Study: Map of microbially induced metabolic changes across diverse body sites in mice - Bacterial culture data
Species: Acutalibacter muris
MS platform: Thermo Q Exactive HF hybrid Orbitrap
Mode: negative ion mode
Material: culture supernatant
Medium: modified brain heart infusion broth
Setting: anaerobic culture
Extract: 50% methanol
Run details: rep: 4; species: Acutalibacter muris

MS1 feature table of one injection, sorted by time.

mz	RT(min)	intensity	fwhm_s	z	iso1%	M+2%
239.103	7.18	2.1e4	4	-	-	-
112.977	7.18	1.6e4	7	-	-	-
113.008	7.19	6.0e4	4	-	-	-
112.963	7.20	7.2e4	7	-	-	-
364.186	7.20	2.3e4	8	-	-	-
260.915	7.20	1.7e4	28	-	-	-
331.103	7.22	5.5e4	4	-	-	-
113.008	7.23	8.1e4	13	-	-	-
249.807	7.23	6.7e4	12	-	-	-
192.928	7.23	4.2e4	6	-	-	-
482.051	7.23	1.9e4	28	-	-	-
286.103	7.23	1.5e4	4	-	-	-
113.007	7.24	5.8e4	4	-	-	-
188.932	7.24	5.1e4	40	-	-	-
351.040	7.24	4.8e4	6	1	12	-
261.123	7.24	4.0e4	5	1	17	-
185.056	7.25	2.0e4	7	-	-	-
305.035	7.25	1.4e4	6	-	-	-
299.027	7.25	1.4e4	6	-	-	-
320.160	7.25	1.1e4	4	-	-	-
237.048	7.25	1.1e4	6	-	-	-
402.116	7.26	3.8e4	4	-	-	-
352.085	7.26	3.4e4	48	1	11	-
318.736	7.26	2.6e4	15	-	-	-
419.028	7.26	1.9e4	6	-	-	-
331.103	7.28	6.6e4	2	-	-	-
316.186	7.28	6.6e4	7	1	14	-
316.737	7.28	5.1e4	14	-	-	-
277.118	7.28	2.0e4	10	1	23	-
112.977	7.28	1.5e4	3	-	-	-
384.173	7.28	1.3e4	6	-	-	-
392.181	7.28	1.2e4	5	-	-	-
521.184	7.29	4.0e4	6	1	28	-
144.943	7.29	2.8e4	39	-	-	-
102.948	7.30	9.8e4	26	-	-	-
105.960	7.30	3.5e4	51	-	-	-
414.064	7.30	3.0e4	43	1	15	-
431.228	7.30	2.8e4	8	1	26	-
333.030	7.30	2.6e4	6	-	-	-
400.086	7.30	1.7e4	49	-	-	-
391.197	7.30	1.7e4	4	-	-	-
357.213	7.30	1.5e4	7	-	-	-
399.090	7.30	1.5e4	35	-	-	-
311.048	7.31	4.9e4	5	1	9	-
358.197	7.31	4.9e4	7	1	16	-
192.928	7.31	4.2e4	19	-	-	-
265.043	7.31	1.4e4	7	-	-	-
85.999	7.31	1.4e4	47	-	-	-
599.317	7.31	1.2e4	7	1	33	-
159.869	7.32	1.0e5	14	-	-	-
105.989	7.32	6.6e4	65	-	-	-
112.963	7.32	5.4e4	11	-	-	-
354.163	7.32	3.6e4	6	1	17	-
372.212	7.32	3.1e4	6	1	15	-
157.869	7.32	1.9e4	15	-	-	-
300.134	7.32	1.8e4	5	-	-	-
113.007	7.35	4.8e4	4	-	-	-
191.928	7.35	1.7e4	40	-	-	-
430.027	7.36	1.2e4	24	-	-	-
299.121	7.37	4.2e4	7	1	11	-
333.074	7.37	2.2e4	6	-	-	-
272.160	7.37	1.6e4	6	-	-	-
318.148	7.37	1.1e4	7	-	-	-
303.095	7.39	5.0e4	5	1	14	-
146.082	7.39	3.6e4	5	-	-	-
329.988	7.39	1.9e4	7	-	-	-
320.032	7.39	1.5e4	4	-	-	-
397.975	7.39	1.4e4	4	-	-	-
255.131	7.40	5.1e4	6	1	11	-
202.127	7.40	3.8e4	35	-	-	-
252.045	7.40	2.2e4	5	-	-	-
257.161	7.40	1.3e4	5	-	-	-
303.166	7.40	1.3e4	5	-	-	-
342.176	7.40	1.1e4	5	-	-	-
279.133	7.41	1.0e5	5	1	13	-
332.014	7.41	6.8e4	5	1	9	7
384.027	7.41	6.4e4	5	1	12	-
399.094	7.41	3.1e4	49	-	-	-
202.048	7.41	2.6e4	5	-	-	-
400.001	7.41	2.0e4	5	-	-	-
142.981	7.41	1.8e4	7	-	-	-
289.955	7.41	1.7e4	6	-	-	-
451.108	7.41	1.6e4	4	-	-	-
397.068	7.41	1.5e4	4	-	-	-
156.063	7.41	1.5e4	8	-	-	-
228.084	7.41	1.4e4	8	-	-	-
347.121	7.41	1.4e4	6	-	-	-
347.977	7.41	1.3e4	6	-	-	-
194.891	7.41	1.2e4	35	-	-	-
83.025	7.41	1.1e4	40	-	-	-
405.102	7.41	1.1e4	4	-	-	-
383.120	7.42	1.0e5	4	1	18	-
84.990	7.42	8.2e4	15	-	-	-
325.995	7.42	5.7e4	5	1	10	8
465.171	7.42	5.7e4	5	1	23	6
270.035	7.42	2.6e4	5	-	-	-
238.024	7.42	2.4e4	5	-	-	-
153.031	7.42	2.2e4	3	-	-	-
452.014	7.42	1.7e4	5	-	-	-
533.158	7.42	1.7e4	5	-	-	-
